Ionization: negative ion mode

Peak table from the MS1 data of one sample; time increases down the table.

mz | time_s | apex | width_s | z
161.045 | 210 | 4.6e0 | 4 | -
146.938 | 211 | 1.4e1 | 8 | -
486.989 | 212 | 1.0e1 | 4 | -
372.041 | 213 | 2.7e1 | 15 | -
385.110 | 213 | 1.9e1 | 4 | -
757.196 | 213 | 1.3e1 | 3 | -
103.916 | 213 | 9.4e0 | 8 | -
1216.401 | 213 | 5.1e0 | 6 | -
138.017 | 213 | 4.5e0 | 6 | -
135.046 | 213 | 2.0e0 | 4 | -
408.120 | 214 | 9.1e0 | 5 | -
464.060 | 214 | 8.0e0 | 3 | -
195.065 | 214 | 6.1e0 | 3 | -
218.869 | 214 | 4.1e0 | 5 | -
375.115 | 214 | 6.1e0 | 3 | -
112.982 | 215 | 4.1e0 | 5 | -
378.082 | 215 | 3.0e0 | 5 | -
235.929 | 215 | 3.0e0 | 4 | -
148.897 | 215 | 3.0e0 | 3 | -
267.856 | 215 | 2.0e0 | 3 | -
593.141 | 215 | 1.7e1 | 5 | -
496.095 | 215 | 1.0e1 | 4 | -
610.142 | 216 | 2.5e1 | 4 | -
1377.447 | 216 | 6.1e0 | 3 | -
102.948 | 216 | 1.8e1 | 3 | -
337.096 | 216 | 1.3e1 | 3 | -
229.017 | 216 | 6.1e0 | 7 | -
480.161 | 216 | 3.0e0 | 4 | -
206.972 | 217 | 1.9e1 | 12 | -
100.932 | 217 | 5.6e0 | 4 | -
104.920 | 217 | 5.1e0 | 4 | -
162.984 | 218 | 1.3e1 | 8 | -
146.888 | 218 | 4.1e0 | 5 | -
123.900 | 218 | 3.0e0 | 4 | -
145.936 | 218 | 5.1e0 | 3 | -
178.857 | 218 | 4.1e0 | 6 | -
646.649 | 218 | 2.0e0 | 5 | -
183.884 | 218 | 2.0e0 | 3 | -
148.904 | 219 | 2.0e0 | 4 | -
146.942 | 219 | 1.3e1 | 5 | -
151.923 | 219 | 5.1e0 | 3 | -
127.869 | 219 | 3.0e0 | 3 | -
162.980 | 220 | 1.6e1 | 6 | -
103.917 | 220 | 1.2e1 | 3 | -
247.061 | 222 | 3.4e1 | 5 | -
134.988 | 222 | 1.4e1 | 10 | -
183.016 | 222 | 2.1e1 | 6 | -
451.056 | 222 | 8.1e0 | 3 | -
121.026 | 222 | 5.4e0 | 4 | -
225.076 | 223 | 9.1e0 | 3 | -
494.090 | 224 | 1.0e1 | 9 | -
152.891 | 225 | 4.1e0 | 4 | -
223.065 | 225 | 2.4e1 | 5 | -
828.092 | 225 | 1.6e1 | 3 | -
118.992 | 226 | 7.1e0 | 3 | -
259.080 | 226 | 2.6e1 | 4 | -
103.922 | 227 | 1.1e1 | 5 | -
145.930 | 227 | 6.1e0 | 5 | -
134.987 | 227 | 6.1e0 | 4 | -
162.986 | 228 | 1.2e1 | 4 | -
537.202 | 228 | 1.4e1 | 5 | -
206.967 | 228 | 1.0e1 | 6 | -
466.072 | 229 | 2.0e1 | 3 | -
389.127 | 229 | 3.0e1 | 4 | -
537.001 | 230 | 2.8e1 | 4 | -
1310.158 | 230 | 2.7e1 | 3 | -
520.004 | 230 | 2.5e1 | 5 | -
249.064 | 230 | 1.9e1 | 3 | -
209.045 | 230 | 7.9e0 | 4 | -
608.170 | 231 | 3.2e1 | 4 | -
629.967 | 231 | 2.7e1 | 4 | -
535.999 | 231 | 2.6e1 | 4 | -
972.079 | 231 | 1.8e1 | 3 | -
113.022 | 231 | 1.8e1 | 4 | -
371.102 | 231 | 1.2e1 | 3 | -
115.920 | 231 | 1.0e1 | 16 | -
534.037 | 231 | 2.6e1 | 3 | -
193.046 | 231 | 1.3e1 | 5 | -
162.979 | 234 | 1.1e1 | 7 | -
174.877 | 234 | 6.1e0 | 5 | -
711.102 | 236 | 3.1e1 | 3 | -
331.017 | 236 | 1.6e1 | 3 | -
429.139 | 236 | 1.3e1 | 5 | -
543.040 | 237 | 9.1e0 | 5 | -
103.919 | 237 | 6.1e0 | 4 | -
422.052 | 237 | 1.0e1 | 3 | -
532.032 | 238 | 1.4e1 | 4 | -
925.137 | 238 | 1.0e1 | 3 | -
584.968 | 238 | 9.1e0 | 5 | -
866.114 | 238 | 8.1e0 | 4 | -
739.209 | 239 | 3.2e1 | 5 | -
151.037 | 239 | 2.6e1 | 5 | -
372.042 | 239 | 2.6e1 | 4 | -
438.028 | 239 | 2.2e1 | 3 | -
179.070 | 239 | 2.0e1 | 3 | -
769.215 | 239 | 2.9e1 | 4 | -
607.166 | 240 | 2.6e1 | 4 | -
183.010 | 241 | 1.5e1 | 4 | -
649.243 | 242 | 1.7e1 | 5 | 1
161.045 | 242 | 1.5e1 | 3 | -
